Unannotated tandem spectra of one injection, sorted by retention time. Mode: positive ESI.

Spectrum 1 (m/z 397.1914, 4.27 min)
93.0356 77
95.0531 53
105.0393 97
107.0564 94
119.0574 48
131.0565 77
133.0751 70
135.0530 47
143.0585 85
145.0749 83
147.0546 58
149.0724 47
157.0761 50
159.0546 49
159.0937 84
161.0729 54
163.0530 54
163.0867 70
165.0324 238
167.0478 176
169.0780 47
173.0738 92
175.0524 55
175.0898 55
185.1115 51
187.0898 47
197.1107 56
199.0899 60
213.1089 54
337.1678 214
339.1485 52
339.1855 177
351.1658 59
355.1775 101
395.2144 56
397.1897 999

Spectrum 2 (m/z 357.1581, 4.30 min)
93.0385 22
105.0387 50
107.0553 36
119.0564 49
131.0572 21
133.0739 41
135.0545 37
137.0685 20
143.0611 36
145.0757 52
147.0917 41
149.0728 26
157.0757 38
158.0829 26
159.0936 35
161.0741 42
163.0497 25
169.0784 22
171.0952 32
173.1099 24
175.0879 22
177.0688 29
181.0802 37
183.0963 21
185.1111 20
189.0699 22
195.0963 24
197.1123 34
209.1127 24
223.1307 31
299.1879 23
339.1827 35
355.1778 999
357.1582 891

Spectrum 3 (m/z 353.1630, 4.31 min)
91.0218 42
93.0380 62
95.0178 63
95.0539 34
105.0393 85
107.0560 55
109.0353 41
119.0563 73
121.0731 81
131.0589 47
133.0749 87
135.0546 59
135.0900 43
143.0580 34
145.0379 33
145.0753 59
147.0555 54
147.0910 42
149.0712 43
157.0773 56
159.0570 48
159.0910 69
161.0726 79
163.0506 38
163.0893 35
165.0699 37
169.0785 58
171.0943 68
173.0749 31
173.1115 58
175.0890 144
213.0726 58
256.0922 52
309.1360 45
323.1492 43
353.1628 999

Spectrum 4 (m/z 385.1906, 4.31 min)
95.0536 53
105.0394 49
107.0569 57
109.0724 43
119.0585 91
131.0588 72
133.0738 82
145.0765 65
147.0932 63
149.0719 54
151.0501 43
157.0774 67
158.0871 43
159.0938 64
161.0729 51
163.0529 68
165.0467 49
171.0941 48
175.0892 43
183.0928 48
197.1127 67
211.1275 43
283.1893 43
285.1693 43
299.1509 65
313.1689 43
325.1663 111
325.2037 67
337.1682 50
341.1665 43
353.1608 127
355.1772 66
369.1623 43
383.1747 69
383.2095 126
385.1902 999

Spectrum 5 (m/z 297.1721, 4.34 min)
91.0227 372
93.0386 418
105.0394 961
107.0551 453
119.0580 987
129.0421 346
131.0592 999
133.0739 469
142.0528 591
143.0596 622
145.0757 993
147.0562 533
147.0928 430
149.0705 482
155.0605 321
157.0771 768
159.0568 467
159.0927 601
161.0730 563
169.0776 623
171.0939 393
173.1101 788
175.0894 356
177.0696 519
183.0950 555
191.0860 336
195.0974 404
196.1038 345
197.1129 539
211.0936 364
211.1293 548
223.1299 351
225.1100 329
225.1453 310
239.1272 845
297.1743 396

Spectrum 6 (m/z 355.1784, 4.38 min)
95.0553 11
105.0408 16
107.0553 14
109.0353 14
119.0567 26
121.0751 11
131.0585 20
133.0749 19
145.0738 12
147.0550 10
147.0908 14
149.0691 12
157.0768 11
159.0576 16
159.0947 10
161.0713 22
163.0526 33
169.0826 13
171.0943 18
177.0687 42
183.0953 12
187.0561 11
187.0917 10
191.0861 14
195.0964 10
201.0725 12
209.1116 13
225.1076 11
227.0881 11
237.1124 10
297.1714 12
314.1975 20
325.1663 11
339.1806 22
353.1627 297
355.1779 999

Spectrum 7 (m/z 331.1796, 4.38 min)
91.0221 443
93.0378 491
105.0395 806
107.0551 592
109.0351 445
117.0415 453
119.0570 859
121.0731 465
123.0524 418
131.0584 732
133.0735 661
135.0541 718
143.0598 702
145.0757 999
147.0550 876
147.0917 488
149.0714 624
151.0512 409
157.0771 901
159.0567 508
159.0930 978
161.0728 657
163.0519 504
163.0882 437
169.0786 629
171.0936 594
173.0739 693
173.1103 514
175.0897 523
177.0692 622
183.0955 515
185.1109 500
187.0907 751
197.1121 411
213.1095 598
215.0880 514

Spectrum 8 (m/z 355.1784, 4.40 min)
93.0366 11
105.0402 20
107.0556 21
117.0407 14
119.0574 27
131.0583 18
133.0735 25
135.0538 12
143.0590 21
145.0760 28
147.0908 16
149.0728 19
157.0771 17
159.0935 28
161.0710 20
163.0534 37
163.0877 12
171.0947 23
175.0538 12
175.0887 15
177.0697 23
185.1100 11
187.0515 19
195.0962 12
197.1102 13
199.0932 14
203.0860 15
209.1139 17
241.1057 12
255.1186 20
297.1730 16
309.1681 28
314.1986 42
339.1816 34
353.1646 71
355.1785 999

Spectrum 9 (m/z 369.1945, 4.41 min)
95.0165 13
105.0397 17
107.0552 16
109.0334 14
109.0707 14
117.0421 9
119.0570 21
121.0712 14
131.0608 10
133.0750 25
135.0543 12
145.0775 14
147.0927 17
149.0695 11
151.0861 25
157.0796 22
159.0948 12
161.0724 20
161.1086 9
163.0508 25
163.0882 10
185.1104 11
186.0459 63
187.0519 13
199.0533 45
213.0684 20
283.1169 17
299.1489 13
325.1310 28
337.1695 18
338.1753 45
339.1829 311
340.1851 44
341.1902 13
355.1759 15
369.1947 999

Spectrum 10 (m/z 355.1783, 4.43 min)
95.0176 10
95.0534 11
105.0388 13
107.0544 10
119.0569 13
121.0369 10
121.0718 12
131.0578 16
133.0745 22
135.0548 14
145.0759 15
147.0552 10
147.0933 11
159.0567 8
159.0930 16
161.0720 10
161.1082 13
163.0883 9
173.0339 14
175.0896 12
177.0671 10
183.0944 9
191.0873 9
197.1124 9
199.0538 9
201.1091 9
255.1201 91
256.1267 12
272.1235 12
273.1340 14
323.1878 15
325.1685 8
339.1834 49
340.1888 11
353.1611 41
355.1783 999

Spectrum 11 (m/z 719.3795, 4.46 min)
163.0502 94
186.0444 482
187.0476 47
191.0850 34
199.0527 226
200.0562 33
213.0699 147
214.0763 56
249.1299 23
255.1189 22
256.1266 22
283.1167 303
284.1215 61
297.1328 22
337.1649 22
339.1443 26
339.1833 42
341.1991 25
353.1630 275
354.1688 147
355.1772 180
356.1832 51
357.1936 104
359.2075 29
369.1947 232
370.1993 77
371.1743 999
372.1772 222
373.1888 95
385.1905 222
386.1934 53
387.1718 30
387.2035 43
389.1861 34
399.2076 21
719.3815 45

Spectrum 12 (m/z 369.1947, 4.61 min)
91.0209 6
93.0371 7
95.0550 6
105.0389 10
107.0537 6
119.0574 8
121.0729 5
131.0582 6
133.0746 11
145.0746 7
147.0554 5
157.0777 9
159.0932 8
161.0735 8
171.0934 10
173.0732 11
175.0906 8
315.1448 32
327.1813 8
337.1693 12
338.1704 9
339.1805 11
341.1625 9
367.1803 10
369.1947 999

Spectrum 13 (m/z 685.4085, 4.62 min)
327.1819 35
339.1826 91
353.1638 56
355.1777 33
367.1797 25
369.1947 999
370.1984 228
371.1753 147
371.2093 220
372.1786 23
372.2140 43
373.1891 38

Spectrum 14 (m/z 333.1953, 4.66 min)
91.0219 393
93.0377 368
95.0536 303
105.0392 702
107.0555 553
109.0349 318
119.0569 707
121.0723 392
131.0582 609
133.0744 578
135.0542 419
143.0596 430
145.0756 790
147.0550 317
147.0924 469
149.0712 505
155.0615 238
157.0770 675
159.0571 234
159.0933 599
161.0726 511
163.0878 351
165.0675 999
169.0781 307
171.0941 538
173.0731 299
173.1092 374
175.0904 320
177.0681 348
183.0959 343
185.1105 375
191.0862 242
197.1118 358
203.0876 357
211.1290 330
227.1611 241

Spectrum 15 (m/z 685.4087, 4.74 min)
339.1829 36
341.1985 21
343.2147 20
369.1949 999
370.1986 234
371.2083 116
372.2132 20
373.1903 20

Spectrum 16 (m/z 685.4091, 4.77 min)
339.1832 42
341.1989 148
342.2012 26
343.2146 38
369.1953 999
370.1985 240
371.2053 48

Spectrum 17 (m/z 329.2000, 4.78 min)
91.0217 24
93.0380 62
105.0394 48
107.0556 57
119.0573 170
121.0732 75
131.0581 36
133.0746 61
135.0537 28
135.0903 24
137.0694 25
143.0602 29
145.0762 53
147.0567 27
147.0928 30
149.0713 243
150.0749 30
155.0613 28
157.0768 36
159.0932 37
161.0729 27
163.0522 46
163.0882 34
169.0783 25
171.0935 27
173.0741 26
175.0537 34
175.0902 45
177.0692 999
178.0730 103
185.1108 26
191.0862 215
195.0952 27
251.1636 27
297.1709 40
329.2024 32

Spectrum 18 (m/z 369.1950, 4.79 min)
93.0380 5
107.0577 6
119.0577 11
131.0588 9
133.0737 8
135.0897 5
142.0523 5
145.0736 7
161.0732 6
177.0696 5
227.1266 6
337.1644 10
339.1464 7
339.1802 7
341.1636 6
367.1814 6
369.1951 999

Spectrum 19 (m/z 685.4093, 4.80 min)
339.1830 72
341.1983 187
342.2020 28
343.2160 33
355.1786 29
357.1947 25
369.1948 999
370.1982 203
371.2085 108
373.1914 20

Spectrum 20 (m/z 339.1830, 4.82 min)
91.0210 33
93.0350 35
95.0536 53
105.0397 51
107.0563 45
109.0368 53
110.0327 38
117.0407 50
119.0566 61
121.0729 71
123.0517 42
128.0355 34
129.0439 30
131.0571 40
133.0740 118
135.0545 32
135.0896 47
142.0530 37
143.0581 37
145.0757 90
147.0926 60
149.0707 45
155.0627 55
157.0773 86
159.0935 72
171.0935 49
173.0724 60
175.0931 49
176.0954 32
181.0778 34
187.0922 34
189.1067 59
204.0681 32
211.1293 44
337.1670 58
339.1832 999

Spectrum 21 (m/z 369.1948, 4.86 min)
337.1656 23
339.1813 5
369.1947 999

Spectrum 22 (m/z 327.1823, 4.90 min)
93.0369 137
95.0531 102
105.0392 265
109.0721 99
117.0412 93
119.0568 231
121.0363 95
121.0729 152
131.0594 227
133.0751 101
135.0537 143
141.0441 133
143.0579 141
145.0748 266
147.0934 258
149.0702 119
155.0617 128
156.0684 106
157.0765 228
159.0929 114
163.0498 124
163.0873 105
164.0843 96
171.0946 112
177.0684 202
181.0831 89
183.0980 157
185.0748 131
185.1114 92
197.1116 143
199.1294 129
209.1092 153
211.1291 143
223.0905 93
325.2003 162
327.1820 999

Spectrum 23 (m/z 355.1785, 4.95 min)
79.0187 10
81.0352 14
91.0219 14
93.0378 13
95.0549 9
105.0388 16
107.0543 20
109.0325 11
117.0397 10
119.0585 11
129.0430 10
131.0590 10
133.0743 30
135.0528 13
143.0575 17
145.0770 17
147.0580 9
147.0928 13
157.0775 16
159.0579 22
159.0926 16
163.0515 19
169.0780 11
173.0339 13
183.0958 11
188.0240 13
189.0675 10
211.1221 9
215.0850 15
227.1228 11
325.2054 11
339.1832 10
341.1660 9
353.1636 19
353.1981 10
355.1787 999

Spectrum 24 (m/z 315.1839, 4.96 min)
91.0220 442
93.0379 758
95.0540 430
105.0394 999
107.0554 776
117.0417 367
119.0565 953
121.0729 510
123.0523 374
129.0427 362
131.0583 686
133.0742 861
135.0537 712
142.0521 303
143.0599 633
145.0759 840
147.0556 674
147.0926 634
149.0705 517
155.0616 362
157.0772 848
159.0561 474
159.0931 720
161.0731 706
163.0524 737
169.0788 581
171.0942 625
173.0736 480
173.1100 433
175.0896 615
177.0693 623
183.0951 514
185.1115 358
187.0903 335
199.0923 318
211.1295 361

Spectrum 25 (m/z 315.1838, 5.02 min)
91.0218 354
93.0378 537
95.0542 344
105.0394 900
107.0554 666
119.0570 787
121.0731 332
131.0584 603
133.0740 835
135.0538 626
143.0597 653
145.0759 787
147.0552 493
147.0926 435
149.0717 454
155.0607 332
157.0774 557
159.0571 312
159.0928 542
161.0727 617
163.0525 999
169.0780 385
171.0942 635
173.0733 407
173.1100 421
175.0890 359
177.0693 751
183.0953 401
185.1118 331
195.0964 295
197.1121 295
199.0918 406
199.1273 309
209.1136 304
211.1287 380
239.1264 309

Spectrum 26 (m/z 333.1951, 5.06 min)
81.0357 334
91.0217 348
93.0379 464
105.0400 910
107.0550 807
109.0348 466
117.0406 304
119.0566 999
121.0361 339
121.0732 477
123.0523 327
131.0580 776
133.0750 641
135.0531 839
135.0898 331
142.0518 303
143.0593 507
145.0759 919
147.0555 420
147.0905 446
149.0712 651
157.0769 627
159.0556 475
159.0935 788
161.0723 556
163.0877 337
165.0670 534
169.0778 488
171.0949 533
173.0738 441
173.1102 431
175.0897 558
177.0701 523
183.0954 339
185.1120 440
187.0910 510

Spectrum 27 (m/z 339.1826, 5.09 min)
91.0229 47
93.0386 54
95.0176 34
95.0535 47
105.0394 51
107.0546 82
109.0342 47
109.0723 52
110.0322 33
115.0262 35
117.0417 52
119.0574 100
121.0720 68
131.0578 95
133.0740 43
135.0533 36
135.0913 46
142.0548 42
143.0594 69
145.0748 103
147.0887 67
157.0777 44
159.0939 91
161.1102 34
171.0966 32
173.1103 36
175.0880 73
182.0851 36
185.0739 45
185.1143 50
197.1126 52
213.1418 33
225.1483 33
321.1708 35
337.1665 355
339.1826 999

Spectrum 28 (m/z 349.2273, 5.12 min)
91.0214 313
93.0373 453
95.0534 432
105.0399 639
107.0553 758
109.0712 396
119.0570 999
121.0737 451
131.0591 742
133.0745 868
135.0541 678
135.0903 327
143.0600 363
145.0768 704
147.0553 413
147.0921 645
149.0715 692
157.0776 587
159.0568 314
159.0930 591
161.0739 529
163.0521 823
163.0876 318
165.0683 496
169.0772 487
171.0947 774
173.1108 435
175.0895 339
177.0693 487
183.0950 543
185.1112 526
187.1279 367
197.1122 342
199.0922 330
211.1298 361
225.1468 466

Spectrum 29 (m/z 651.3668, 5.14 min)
337.1671 999
338.1705 217
339.1821 155
340.1861 24
341.1982 34

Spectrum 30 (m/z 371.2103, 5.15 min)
93.0370 49
95.0164 31
95.0545 38
105.0393 28
107.0567 48
119.0568 39
123.0519 33
131.0574 32
135.0561 48
139.0843 32
145.0740 29
147.0558 32
149.0716 30
157.0812 33
159.0930 68
161.0705 58
163.0525 84
171.0943 34
175.0900 52
177.0133 28
177.0737 46
183.0955 36
185.1134 50
197.1130 55
201.0727 29
201.1059 33
203.0875 29
209.1131 30
223.1286 37
325.1290 53
327.1535 28
337.1700 32
339.1495 33
353.2012 35
369.1947 678
371.2096 999

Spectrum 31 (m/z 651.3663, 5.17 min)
135.0551 20
145.0760 32
147.0912 24
149.0707 25
159.0933 30
161.0712 30
163.0525 43
175.0898 38
177.0675 20
297.1710 26
302.2928 24
313.1649 24
315.1824 28
335.0928 21
337.1674 999
338.1705 194
339.1830 819
340.1865 111
341.1982 398
342.1999 36
355.1783 45
515.2053 51
516.2048 23
543.2009 41
544.1996 21
649.3680 70

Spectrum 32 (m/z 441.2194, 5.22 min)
91.0230 15
93.0374 23
97.0318 13
105.0396 20
119.0568 23
121.0726 18
123.0530 79
125.0320 107
126.0373 13
139.0122 18
145.0769 25
147.0535 20
147.0911 22
149.0706 26
157.0770 25
159.0925 29
165.0682 304
166.0719 24
187.1248 14
247.0787 204
248.0827 48
317.1364 13
335.1418 16
363.1872 20
381.1956 635
382.2000 132
383.2057 49
439.2392 16
441.2189 999

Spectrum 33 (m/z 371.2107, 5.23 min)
93.0395 29
95.0557 38
105.0406 36
107.0558 61
109.0699 45
117.0412 37
119.0567 91
121.0729 39
131.0577 56
133.0736 31
135.0524 27
145.0760 75
147.0548 39
147.0903 27
149.0687 41
155.0628 28
157.0763 38
159.0923 91
161.0779 27
167.0464 31
171.0945 44
172.0275 78
173.0765 30
177.0715 58
185.1131 35
213.1104 27
225.1095 27
229.1079 29
325.1320 45
337.1667 29
339.1813 209
340.1896 62
355.1717 29
356.1795 29
369.1948 846
371.2104 999

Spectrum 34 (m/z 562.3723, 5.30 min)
86.0631 14
104.0765 681
105.0793 41
132.0753 289
133.0777 25
178.0858 88
252.1279 18
562.3722 999

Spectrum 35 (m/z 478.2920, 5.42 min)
136.0471 35
146.9837 94
150.0646 32
204.1173 21
218.1335 124
219.1384 36
272.1851 32
354.2672 758
355.2718 190
356.2741 23
403.2444 244
404.2509 162
405.2507 39
434.2341 39
478.2916 999

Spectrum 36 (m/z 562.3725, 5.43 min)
86.0630 15
104.0766 652
105.0804 24
132.0752 222
133.0773 22
248.1191 14
298.1057 14
316.1148 13
366.1684 51
404.7213 45
405.2226 13
434.2365 73
435.2436 32
562.3730 999

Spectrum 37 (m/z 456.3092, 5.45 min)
81.0354 71
93.0376 21
95.0533 72
109.0703 38
121.0737 41
123.0888 124
135.0911 29
150.0332 41
168.0464 323
169.0475 29
182.1314 26
194.1344 23
196.1491 254
197.1538 30
208.1510 201
209.1550 35
222.1679 25
236.1828 23
250.2006 55
264.2166 185
265.2203 28
276.2184 86
332.2843 999
333.2868 228
334.2937 26
397.1921 23
454.2826 33

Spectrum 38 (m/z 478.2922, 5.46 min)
93.0367 36
105.0402 49
121.0733 34
146.9828 73
147.0914 72
150.0631 46
157.0742 40
161.0730 44
197.1109 41
204.1140 37
213.1480 40
218.1333 209
219.1376 39
308.1582 42
323.1814 40
336.3164 33
338.1732 39
339.1821 39
345.2021 35
352.2501 107
354.2675 999
355.2696 194
356.2771 68
403.2443 245
404.2511 157
405.2531 77
412.2735 71
414.2954 63
415.2943 70
416.2515 232
417.2928 37
418.2675 219
419.2733 38
476.2773 118
476.3626 37
478.2931 745

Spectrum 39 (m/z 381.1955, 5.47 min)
91.0227 5
93.0387 10
105.0399 10
107.0546 10
109.0350 8
119.0577 15
121.0732 10
129.0385 6
131.0589 14
133.0744 8
143.0605 7
145.0759 14
147.0931 11
157.0786 9
159.0953 5
161.0724 8
163.0476 6
169.0764 9
171.0947 10
173.0743 7
175.0887 9
177.0698 7
181.0356 6
185.1132 6
231.1207 7
264.2520 7
321.1710 197
322.1758 26
323.1819 10
339.1820 90
340.1853 16
341.1962 9
357.1948 9
381.1953 999

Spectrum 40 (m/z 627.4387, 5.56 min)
180.0768 24
189.0828 37
322.1942 51
322.6961 23
325.2029 999
326.2063 215
327.2145 48
359.1803 25
627.4388 141

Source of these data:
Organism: Sarcophyton glaucum
Mass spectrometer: maXis
This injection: genotype: clade D; method: C18 reverse phase, ESI positive, maXis; extract: dichloromethane-methanol (1:1); latitude and longitude as deposited: 7.54 N, 134.47 E; material: soft coral tissue, dried
Data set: Sarcophyton coral samples from Palau
